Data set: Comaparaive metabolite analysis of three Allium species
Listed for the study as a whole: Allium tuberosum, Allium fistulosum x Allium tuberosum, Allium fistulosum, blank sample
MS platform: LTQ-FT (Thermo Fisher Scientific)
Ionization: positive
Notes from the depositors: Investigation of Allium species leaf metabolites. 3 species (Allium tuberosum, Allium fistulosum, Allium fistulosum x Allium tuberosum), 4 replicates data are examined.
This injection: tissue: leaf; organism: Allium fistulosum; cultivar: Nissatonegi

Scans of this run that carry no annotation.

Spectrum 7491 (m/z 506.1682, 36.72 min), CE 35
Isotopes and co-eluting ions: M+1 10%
{253.098 [1000], 254.067 [856], 303.256 [53], 386.061 [52], 459.326 [27], 470.183 [24], 474.149 [112], 487.424 [62], 488.387 [66], 489.970 [105]}

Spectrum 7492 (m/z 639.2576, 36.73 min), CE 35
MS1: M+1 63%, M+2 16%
{253.142 [1000], 621.058 [19]}

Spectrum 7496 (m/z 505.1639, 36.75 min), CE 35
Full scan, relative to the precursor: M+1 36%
{253.099 [1000], 431.061 [464], 442.199 [162], 459.017 [211], 461.450 [155], 473.121 [342], 486.569 [218], 487.490 [312], 489.119 [560], 489.924 [233]}

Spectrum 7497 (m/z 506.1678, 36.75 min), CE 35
{253.170 [655], 254.216 [1000], 431.774 [202], 442.996 [166], 474.127 [188], 483.568 [118], 487.388 [279], 488.353 [177], 489.863 [627], 490.694 [134]}

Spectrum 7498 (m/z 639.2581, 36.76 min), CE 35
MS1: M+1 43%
{253.089 [1000], 387.360 [12], 558.392 [20], 621.246 [23]}

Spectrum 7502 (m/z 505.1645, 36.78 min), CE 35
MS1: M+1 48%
{253.152 [1000], 303.063 [28], 406.831 [27], 430.947 [41], 442.184 [32], 473.092 [71], 486.393 [63], 487.366 [104], 489.085 [146], 490.212 [56]}

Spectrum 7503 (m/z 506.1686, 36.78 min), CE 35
{253.218 [708], 254.065 [633], 339.376 [256], 372.033 [366], 462.319 [302], 464.316 [265], 474.123 [1000], 487.471 [325], 488.314 [851], 490.146 [728]}

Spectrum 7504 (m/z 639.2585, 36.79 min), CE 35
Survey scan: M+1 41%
{237.947 [11], 253.040 [1000], 386.937 [20], 427.369 [20], 558.339 [36], 559.104 [15], 592.475 [19], 606.509 [15], 620.300 [38], 621.234 [40]}

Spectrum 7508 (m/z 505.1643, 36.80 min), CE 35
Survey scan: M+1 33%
{253.216 [1000], 303.190 [136], 423.055 [82], 459.041 [156], 473.102 [391], 481.249 [77], 486.383 [102], 487.222 [360], 488.892 [561], 490.223 [78]}

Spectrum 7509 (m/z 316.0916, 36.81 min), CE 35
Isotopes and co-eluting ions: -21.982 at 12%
{197.210 [134], 212.181 [157], 227.239 [130], 250.315 [147], 261.147 [861], 273.204 [455], 297.306 [421], 298.361 [1000], 302.095 [140], 307.881 [199]}

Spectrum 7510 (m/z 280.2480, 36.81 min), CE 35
{194.217 [11], 249.050 [478], 265.057 [1000]}

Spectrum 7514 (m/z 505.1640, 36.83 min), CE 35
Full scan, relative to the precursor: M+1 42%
{253.175 [743], 303.173 [462], 425.879 [120], 442.003 [228], 467.693 [109], 473.205 [1000], 487.116 [754], 489.032 [961], 489.857 [220], 490.751 [301]}

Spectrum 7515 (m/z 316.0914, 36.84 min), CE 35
{212.231 [211], 254.293 [104], 257.932 [152], 260.934 [335], 273.106 [207], 279.090 [215], 280.214 [345], 287.750 [113], 298.197 [1000], 307.142 [105]}

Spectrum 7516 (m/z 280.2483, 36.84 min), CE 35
{249.138 [664], 264.990 [1000]}

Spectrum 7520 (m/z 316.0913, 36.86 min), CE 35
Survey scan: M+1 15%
{232.207 [108], 250.178 [98], 261.126 [565], 273.135 [285], 279.280 [219], 284.863 [129], 287.236 [143], 288.242 [86], 297.252 [346], 298.252 [1000]}

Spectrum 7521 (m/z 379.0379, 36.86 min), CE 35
{310.005 [301], 311.008 [1000]}

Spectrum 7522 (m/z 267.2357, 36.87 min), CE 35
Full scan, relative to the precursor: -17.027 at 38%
{113.061 [12], 203.139 [16], 204.120 [17], 239.014 [26], 239.998 [25], 249.140 [45], 250.989 [1000], 251.958 [135], 253.044 [18], 258.158 [14]}

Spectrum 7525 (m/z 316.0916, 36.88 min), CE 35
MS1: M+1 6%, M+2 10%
{177.200 [198], 242.261 [174], 261.133 [307], 273.098 [234], 274.152 [145], 279.128 [539], 285.200 [350], 285.929 [261], 298.338 [1000], 308.806 [145]}

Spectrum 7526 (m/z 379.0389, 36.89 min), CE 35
{309.959 [318], 310.967 [1000]}

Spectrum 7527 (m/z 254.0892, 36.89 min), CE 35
{129.073 [154], 130.052 [139], 151.162 [1000], 152.177 [644], 154.943 [84], 166.986 [63], 168.030 [104], 183.076 [77], 226.204 [106], 239.186 [192]}

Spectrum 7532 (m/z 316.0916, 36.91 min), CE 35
{134.173 [75], 261.019 [237], 270.270 [180], 272.970 [128], 280.275 [218], 285.342 [173], 288.275 [70], 297.337 [1000], 298.324 [663], 308.080 [98]}

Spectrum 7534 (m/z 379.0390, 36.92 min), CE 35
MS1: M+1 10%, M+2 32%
{309.999 [317], 310.971 [1000]}

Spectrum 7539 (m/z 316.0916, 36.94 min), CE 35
{261.016 [331], 273.250 [126], 274.181 [82], 274.893 [61], 279.306 [131], 288.130 [97], 297.320 [1000], 298.313 [356], 307.006 [107], 307.921 [60]}

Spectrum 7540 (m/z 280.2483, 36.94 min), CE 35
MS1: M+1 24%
{249.036 [488], 265.057 [1000]}

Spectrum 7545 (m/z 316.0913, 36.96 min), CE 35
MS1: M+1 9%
{212.241 [199], 260.994 [421], 272.205 [96], 273.164 [131], 280.284 [107], 287.136 [102], 288.140 [80], 296.301 [85], 298.367 [1000], 308.163 [81]}

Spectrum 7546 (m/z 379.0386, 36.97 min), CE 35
{309.978 [297], 310.994 [1000]}

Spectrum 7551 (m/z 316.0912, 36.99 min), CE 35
{246.276 [184], 261.024 [616], 270.093 [193], 271.856 [222], 272.933 [350], 279.245 [184], 280.259 [233], 285.264 [344], 297.287 [1000], 298.279 [938]}

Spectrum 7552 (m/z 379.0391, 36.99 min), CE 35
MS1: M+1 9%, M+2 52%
{309.977 [305], 311.002 [1000]}

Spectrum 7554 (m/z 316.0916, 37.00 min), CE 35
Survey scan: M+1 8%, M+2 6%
{212.118 [183], 260.029 [186], 261.035 [530], 273.043 [309], 279.226 [199], 280.325 [523], 288.036 [279], 293.984 [272], 297.317 [899], 298.190 [1000]}

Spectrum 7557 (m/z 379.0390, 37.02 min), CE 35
{310.005 [312], 311.002 [1000]}

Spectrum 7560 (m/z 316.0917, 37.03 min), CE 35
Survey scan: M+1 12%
{212.213 [150], 242.214 [136], 260.854 [487], 273.170 [109], 274.159 [132], 280.341 [199], 293.906 [167], 297.137 [234], 298.167 [1000], 307.235 [169]}

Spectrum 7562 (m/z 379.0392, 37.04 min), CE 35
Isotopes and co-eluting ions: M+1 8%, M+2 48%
{309.993 [332], 310.999 [1000]}

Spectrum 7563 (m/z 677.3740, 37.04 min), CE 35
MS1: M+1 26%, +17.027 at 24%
{381.040 [512], 416.998 [654], 520.298 [485], 534.243 [546], 535.262 [564], 631.284 [549], 659.145 [1000], 661.625 [685], 663.307 [552], 668.233 [797]}

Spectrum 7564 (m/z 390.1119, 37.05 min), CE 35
{164.182 [349], 263.063 [221], 307.941 [1000], 322.037 [182], 343.224 [205], 360.887 [136], 362.260 [166], 371.238 [194], 372.420 [466], 374.935 [218]}

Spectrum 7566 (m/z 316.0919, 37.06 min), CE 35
{190.203 [105], 221.746 [93], 259.320 [104], 261.076 [414], 273.198 [92], 279.138 [128], 285.269 [108], 294.150 [102], 298.339 [1000], 307.918 [96]}

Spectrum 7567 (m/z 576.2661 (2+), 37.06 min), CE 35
{286.309 [341], 441.959 [1000], 480.402 [288], 557.466 [352], 558.348 [415], 560.133 [597], 560.945 [490], 563.868 [623], 564.578 [317], 565.337 [357]}

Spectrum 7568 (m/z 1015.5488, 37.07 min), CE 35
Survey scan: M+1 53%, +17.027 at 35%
{357.053 [878], 395.700 [543], 537.356 [422], 604.020 [457], 850.343 [511], 871.814 [522], 888.412 [426], 891.325 [1000], 895.506 [882], 930.703 [731]}

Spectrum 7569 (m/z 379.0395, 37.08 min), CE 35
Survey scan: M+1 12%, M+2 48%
{310.001 [335], 311.000 [1000]}

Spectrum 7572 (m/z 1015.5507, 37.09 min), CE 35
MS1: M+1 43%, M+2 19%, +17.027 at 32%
{413.239 [592], 415.172 [319], 526.441 [1000], 542.481 [905], 671.802 [324], 807.261 [608], 852.192 [545], 882.019 [458], 994.211 [896], 997.015 [352]}

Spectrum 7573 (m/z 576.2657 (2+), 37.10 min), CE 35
{286.299 [455], 303.122 [551], 395.377 [945], 442.154 [977], 529.824 [486], 557.464 [906], 558.425 [1000], 559.587 [492], 561.102 [607], 564.812 [455]}

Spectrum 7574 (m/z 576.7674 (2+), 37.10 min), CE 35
{253.079 [460], 271.303 [275], 433.097 [389], 441.900 [303], 489.565 [289], 548.234 [823], 558.297 [310], 559.242 [279], 568.337 [1000], 829.397 [284]}

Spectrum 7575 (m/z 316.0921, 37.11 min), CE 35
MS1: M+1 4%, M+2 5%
{242.160 [230], 255.041 [261], 261.125 [689], 272.078 [213], 273.230 [268], 279.178 [275], 280.286 [230], 288.118 [205], 297.146 [487], 298.266 [1000]}

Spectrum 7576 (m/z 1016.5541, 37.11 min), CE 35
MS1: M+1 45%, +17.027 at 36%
{584.587 [639], 688.414 [276], 738.887 [248], 794.960 [875], 970.972 [1000], 978.430 [461], 989.223 [167], 1000.814 [232], 1001.827 [340], 1008.780 [563]}

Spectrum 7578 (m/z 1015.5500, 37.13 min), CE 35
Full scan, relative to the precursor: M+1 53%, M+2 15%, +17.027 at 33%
{455.402 [190], 762.056 [482], 829.972 [987], 851.641 [255], 885.307 [421], 911.152 [1000], 989.358 [433], 998.193 [336], 999.725 [238], 1001.023 [221]}

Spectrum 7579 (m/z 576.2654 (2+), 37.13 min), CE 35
{213.326 [264], 251.273 [242], 377.227 [432], 395.311 [426], 441.889 [742], 480.479 [246], 489.504 [426], 557.331 [880], 558.257 [1000], 564.714 [698]}

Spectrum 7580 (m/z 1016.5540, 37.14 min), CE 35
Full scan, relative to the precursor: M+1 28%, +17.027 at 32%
{512.042 [184], 529.911 [218], 675.942 [429], 699.715 [168], 846.151 [1000], 870.656 [204], 970.236 [440], 981.426 [490], 998.726 [782], 1001.527 [153]}

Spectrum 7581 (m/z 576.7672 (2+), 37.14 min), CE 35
{253.224 [935], 271.229 [776], 433.097 [697], 442.054 [396], 548.412 [1000], 558.201 [864], 559.269 [355], 560.773 [505], 564.770 [370], 568.324 [487]}

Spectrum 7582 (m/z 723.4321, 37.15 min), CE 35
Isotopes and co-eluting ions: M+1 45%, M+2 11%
{253.185 [1000], 255.266 [122], 271.255 [566], 379.389 [111], 397.277 [260], 399.229 [132], 415.230 [341], 433.132 [157], 577.337 [167], 579.284 [730]}

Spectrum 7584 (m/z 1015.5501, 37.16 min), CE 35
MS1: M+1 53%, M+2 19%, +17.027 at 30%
{395.384 [361], 815.249 [231], 862.253 [1000], 868.845 [50], 869.615 [661], 924.962 [251], 965.432 [257], 971.629 [301], 985.302 [148], 997.548 [597]}

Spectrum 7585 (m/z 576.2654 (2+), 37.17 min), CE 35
{213.290 [449], 251.279 [195], 377.397 [379], 395.269 [365], 442.136 [290], 557.367 [1000], 558.389 [731], 559.597 [302], 560.341 [245], 563.749 [251]}

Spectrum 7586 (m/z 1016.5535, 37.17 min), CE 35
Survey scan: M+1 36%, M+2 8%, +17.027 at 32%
{496.705 [337], 583.666 [139], 650.206 [234], 693.247 [443], 724.618 [125], 833.468 [230], 862.732 [374], 994.476 [290], 997.945 [169], 999.043 [1000]}

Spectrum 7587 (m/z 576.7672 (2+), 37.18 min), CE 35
{213.079 [206], 253.311 [922], 271.298 [1000], 433.030 [901], 520.146 [231], 548.360 [675], 558.195 [843], 560.177 [260], 561.129 [212], 568.247 [439]}

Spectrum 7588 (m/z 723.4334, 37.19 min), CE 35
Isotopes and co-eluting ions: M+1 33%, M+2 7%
{251.246 [74], 253.298 [1000], 271.164 [631], 379.270 [127], 397.279 [164], 399.229 [151], 415.250 [287], 433.268 [130], 577.330 [181], 579.312 [704]}

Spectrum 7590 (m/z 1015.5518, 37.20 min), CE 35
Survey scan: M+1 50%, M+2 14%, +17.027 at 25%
{308.822 [445], 576.358 [763], 644.580 [467], 853.662 [1000], 854.875 [619], 986.440 [420], 995.668 [320], 996.581 [531], 997.380 [566], 998.563 [362]}

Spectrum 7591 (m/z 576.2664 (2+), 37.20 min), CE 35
{211.274 [243], 377.358 [501], 395.313 [338], 396.364 [260], 442.146 [336], 502.941 [231], 557.591 [1000], 558.425 [430], 560.000 [548], 560.935 [332]}

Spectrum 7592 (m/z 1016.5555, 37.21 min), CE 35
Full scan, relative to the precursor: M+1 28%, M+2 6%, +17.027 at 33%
{583.718 [932], 587.891 [770], 664.611 [552], 859.620 [572], 867.476 [585], 870.408 [878], 902.648 [363], 918.432 [316], 998.558 [1000], 1001.951 [374]}

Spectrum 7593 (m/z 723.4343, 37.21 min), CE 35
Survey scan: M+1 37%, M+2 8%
{253.217 [1000], 255.184 [132], 271.247 [691], 379.341 [97], 397.227 [249], 415.238 [238], 417.324 [90], 433.251 [114], 577.225 [203], 579.222 [726]}

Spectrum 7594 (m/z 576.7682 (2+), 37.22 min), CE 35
{253.215 [700], 271.209 [988], 286.291 [322], 433.221 [594], 441.932 [362], 548.380 [1000], 558.416 [928], 559.679 [390], 564.505 [347], 565.148 [299]}

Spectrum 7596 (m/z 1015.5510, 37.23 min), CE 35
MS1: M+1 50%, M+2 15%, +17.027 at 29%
{577.218 [258], 669.425 [381], 691.344 [368], 710.631 [311], 721.952 [601], 867.042 [283], 869.358 [528], 887.025 [479], 997.183 [1000], 1000.879 [404]}

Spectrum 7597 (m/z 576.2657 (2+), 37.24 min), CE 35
{213.168 [317], 251.230 [377], 377.328 [438], 395.287 [396], 441.777 [404], 557.327 [1000], 558.309 [791], 560.195 [243], 561.102 [291], 565.010 [252]}

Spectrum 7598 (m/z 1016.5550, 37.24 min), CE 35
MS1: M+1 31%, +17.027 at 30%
{377.805 [1000], 415.344 [571], 552.231 [440], 556.438 [587], 721.671 [658], 756.728 [367], 834.229 [626], 877.789 [987], 953.293 [720], 997.497 [538]}

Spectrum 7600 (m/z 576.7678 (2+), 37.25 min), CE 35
{252.745 [396], 253.348 [910], 271.257 [1000], 433.133 [682], 442.081 [429], 548.342 [948], 558.270 [639], 559.328 [394], 561.241 [468], 568.372 [592]}

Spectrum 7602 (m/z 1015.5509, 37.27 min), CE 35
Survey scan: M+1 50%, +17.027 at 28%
{437.397 [422], 484.294 [186], 723.638 [318], 762.831 [376], 799.341 [815], 877.064 [188], 908.615 [160], 992.927 [1000], 996.628 [209], 1004.583 [330]}

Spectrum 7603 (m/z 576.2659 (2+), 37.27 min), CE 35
{210.850 [162], 286.156 [189], 377.390 [159], 395.299 [300], 442.042 [660], 489.758 [212], 553.741 [156], 557.359 [801], 558.277 [1000], 560.190 [205]}

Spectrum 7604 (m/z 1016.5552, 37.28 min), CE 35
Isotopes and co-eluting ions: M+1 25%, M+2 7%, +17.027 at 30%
{377.915 [63], 746.757 [752], 748.962 [231], 762.686 [172], 780.210 [716], 838.724 [506], 944.826 [678], 972.716 [144], 985.428 [1000]}

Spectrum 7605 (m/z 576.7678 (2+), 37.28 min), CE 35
{253.253 [439], 433.265 [249], 441.970 [496], 544.748 [266], 548.444 [1000], 558.290 [435], 559.259 [263], 561.138 [275], 564.535 [267], 568.454 [548]}

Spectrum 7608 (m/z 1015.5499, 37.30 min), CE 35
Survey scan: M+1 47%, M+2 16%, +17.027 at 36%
{645.953 [411], 747.142 [443], 751.012 [1000], 792.782 [230], 794.259 [851], 851.271 [523], 855.177 [604], 901.962 [931], 996.484 [552], 997.242 [240]}

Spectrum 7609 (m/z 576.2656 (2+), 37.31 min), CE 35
{441.925 [997], 484.283 [1000], 547.721 [475], 557.450 [872], 558.305 [772], 559.380 [467], 560.211 [745], 561.176 [648], 564.316 [545], 565.076 [551]}

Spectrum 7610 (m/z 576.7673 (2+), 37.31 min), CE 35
{253.216 [309], 271.284 [204], 442.009 [271], 489.542 [374], 548.427 [1000], 559.433 [236], 560.137 [219], 561.195 [242], 568.399 [445], 829.256 [188]}

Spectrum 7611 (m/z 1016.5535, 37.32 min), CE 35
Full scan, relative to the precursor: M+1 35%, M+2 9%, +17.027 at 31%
{703.214 [181], 762.542 [214], 776.175 [154], 846.004 [274], 896.603 [205], 923.896 [238], 955.471 [188], 962.977 [250], 971.832 [1000], 980.821 [146]}

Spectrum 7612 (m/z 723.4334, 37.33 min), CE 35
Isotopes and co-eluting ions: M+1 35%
{253.250 [1000], 255.295 [97], 271.247 [634], 397.426 [130], 399.271 [120], 415.211 [318], 417.207 [105], 433.184 [187], 577.259 [207], 579.303 [761]}

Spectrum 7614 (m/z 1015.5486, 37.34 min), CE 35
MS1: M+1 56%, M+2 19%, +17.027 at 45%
{378.400 [404], 600.476 [224], 651.148 [409], 680.438 [448], 687.142 [396], 691.522 [254], 761.570 [437], 783.187 [241], 836.508 [495], 997.549 [1000]}

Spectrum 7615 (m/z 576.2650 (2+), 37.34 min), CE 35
{286.343 [387], 395.255 [405], 441.946 [987], 489.481 [1000], 546.194 [522], 557.366 [715], 558.130 [658], 560.231 [428], 561.067 [687], 565.012 [525]}

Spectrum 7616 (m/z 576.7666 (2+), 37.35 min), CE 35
{253.162 [155], 433.167 [202], 442.037 [268], 519.675 [176], 548.283 [1000], 558.183 [301], 561.060 [201], 564.646 [232], 568.300 [347], 829.200 [229]}

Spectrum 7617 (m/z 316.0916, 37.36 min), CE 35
{162.119 [202], 254.150 [289], 261.003 [1000], 273.042 [600], 279.020 [404], 285.878 [258], 288.169 [511], 293.070 [314], 308.184 [518], 308.808 [270]}

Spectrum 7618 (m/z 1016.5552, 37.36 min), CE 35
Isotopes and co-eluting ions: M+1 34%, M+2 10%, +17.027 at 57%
{327.048 [181], 673.838 [203], 690.979 [329], 707.991 [266], 884.224 [399], 892.619 [1000], 897.791 [340], 917.531 [182], 958.418 [324], 970.014 [353]}

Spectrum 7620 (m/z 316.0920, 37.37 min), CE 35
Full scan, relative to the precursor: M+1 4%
{255.204 [105], 261.032 [560], 262.330 [162], 272.943 [260], 279.052 [194], 287.925 [117], 297.081 [179], 298.268 [1000], 300.163 [116], 308.074 [88]}

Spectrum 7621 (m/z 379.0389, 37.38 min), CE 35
{309.999 [306], 310.970 [1000]}

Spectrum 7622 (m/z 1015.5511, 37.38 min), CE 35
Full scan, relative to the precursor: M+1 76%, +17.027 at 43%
{511.784 [766], 522.993 [345], 524.393 [280], 556.225 [708], 747.848 [389], 873.886 [225], 885.813 [1000], 951.754 [567], 953.041 [294], 969.996 [246]}

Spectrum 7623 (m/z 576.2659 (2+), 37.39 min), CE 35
{286.211 [391], 365.282 [255], 442.143 [547], 474.376 [226], 489.583 [491], 515.745 [264], 557.487 [618], 560.105 [248], 561.095 [282], 564.989 [1000]}

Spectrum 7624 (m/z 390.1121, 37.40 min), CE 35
{164.093 [284], 308.004 [990], 322.072 [259], 335.078 [236], 343.382 [244], 344.315 [319], 362.127 [195], 363.215 [229], 372.412 [1000], 374.734 [398]}

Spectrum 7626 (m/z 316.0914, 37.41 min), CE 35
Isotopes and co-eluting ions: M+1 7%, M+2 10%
{242.133 [106], 250.063 [102], 260.928 [630], 272.712 [214], 274.314 [156], 278.124 [206], 280.284 [353], 286.305 [121], 297.298 [213], 298.260 [1000]}

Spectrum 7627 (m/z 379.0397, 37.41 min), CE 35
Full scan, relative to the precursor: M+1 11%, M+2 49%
{310.088 [365], 310.953 [1000]}

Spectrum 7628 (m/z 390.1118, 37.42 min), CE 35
{307.961 [1000], 331.247 [144], 343.061 [236], 343.985 [136], 368.224 [138], 371.368 [384], 372.300 [406], 373.452 [225], 374.940 [367], 376.034 [171]}

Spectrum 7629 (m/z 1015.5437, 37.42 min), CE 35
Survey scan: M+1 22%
{462.716 [426], 505.315 [942], 710.990 [547], 753.923 [273], 836.861 [741], 901.144 [328], 937.566 [1000], 951.526 [938], 970.095 [465], 1000.862 [348]}

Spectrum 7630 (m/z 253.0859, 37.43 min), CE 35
{123.059 [47], 129.100 [82], 151.144 [1000], 209.086 [70], 217.232 [133], 221.166 [47], 225.139 [146], 235.276 [133], 238.172 [83], 239.226 [79]}

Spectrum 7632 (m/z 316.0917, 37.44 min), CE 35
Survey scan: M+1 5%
{260.321 [100], 261.092 [476], 273.099 [101], 279.099 [109], 280.346 [376], 286.262 [77], 288.096 [79], 297.304 [344], 298.189 [1000], 307.681 [77]}

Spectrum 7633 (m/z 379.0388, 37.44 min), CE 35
{309.971 [336], 310.978 [1000]}

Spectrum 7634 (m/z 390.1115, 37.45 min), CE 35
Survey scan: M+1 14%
{165.138 [145], 297.878 [199], 307.954 [1000], 322.013 [235], 347.966 [80], 354.129 [124], 361.117 [101], 372.224 [419], 374.785 [132], 381.149 [185]}

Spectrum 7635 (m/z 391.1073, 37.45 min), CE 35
{149.055 [920], 167.184 [432], 280.780 [382], 335.297 [553], 341.303 [381], 350.003 [453], 355.241 [460], 372.391 [1000], 373.248 [896], 376.016 [456]}

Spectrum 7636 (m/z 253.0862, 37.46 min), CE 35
{129.031 [70], 151.027 [1000], 152.118 [59], 167.164 [72], 197.221 [63], 225.110 [135], 235.038 [151], 238.061 [111], 239.246 [36], 244.856 [145]}

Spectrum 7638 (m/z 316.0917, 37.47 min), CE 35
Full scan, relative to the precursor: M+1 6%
{211.970 [408], 227.230 [284], 261.077 [1000], 273.102 [886], 274.302 [408], 279.134 [782], 280.341 [954], 288.071 [395], 288.725 [501], 295.826 [344]}

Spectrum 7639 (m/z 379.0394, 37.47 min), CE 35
{309.977 [314], 310.963 [1000]}

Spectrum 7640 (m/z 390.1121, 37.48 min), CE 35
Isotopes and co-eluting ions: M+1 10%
{279.157 [98], 297.745 [253], 308.108 [1000], 322.016 [108], 343.315 [118], 345.283 [125], 362.371 [104], 367.941 [231], 372.294 [355], 376.030 [155]}

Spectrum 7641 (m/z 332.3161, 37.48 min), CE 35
{278.297 [15], 296.303 [484], 314.293 [1000]}

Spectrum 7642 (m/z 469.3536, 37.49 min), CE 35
{352.942 [157], 355.132 [200], 378.862 [185], 388.890 [139], 424.956 [849], 426.024 [751], 428.160 [314], 451.159 [307], 452.949 [1000], 454.113 [903]}

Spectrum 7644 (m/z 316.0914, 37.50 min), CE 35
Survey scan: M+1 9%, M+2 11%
{261.012 [437], 273.170 [178], 279.249 [109], 280.253 [134], 286.099 [127], 288.119 [211], 295.229 [96], 297.204 [482], 298.371 [1000], 300.125 [112]}

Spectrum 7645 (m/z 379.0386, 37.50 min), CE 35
{309.984 [347], 310.944 [1000]}

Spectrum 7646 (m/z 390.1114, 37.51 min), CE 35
{298.147 [230], 308.064 [1000], 343.209 [122], 344.245 [174], 349.064 [283], 354.091 [145], 368.763 [217], 371.130 [276], 372.309 [536], 381.459 [143]}

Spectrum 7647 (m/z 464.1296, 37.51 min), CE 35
{192.967 [277], 195.200 [689], 207.096 [218], 209.096 [484], 210.104 [191], 422.794 [589], 440.986 [156], 445.096 [251], 446.100 [1000], 447.449 [157]}
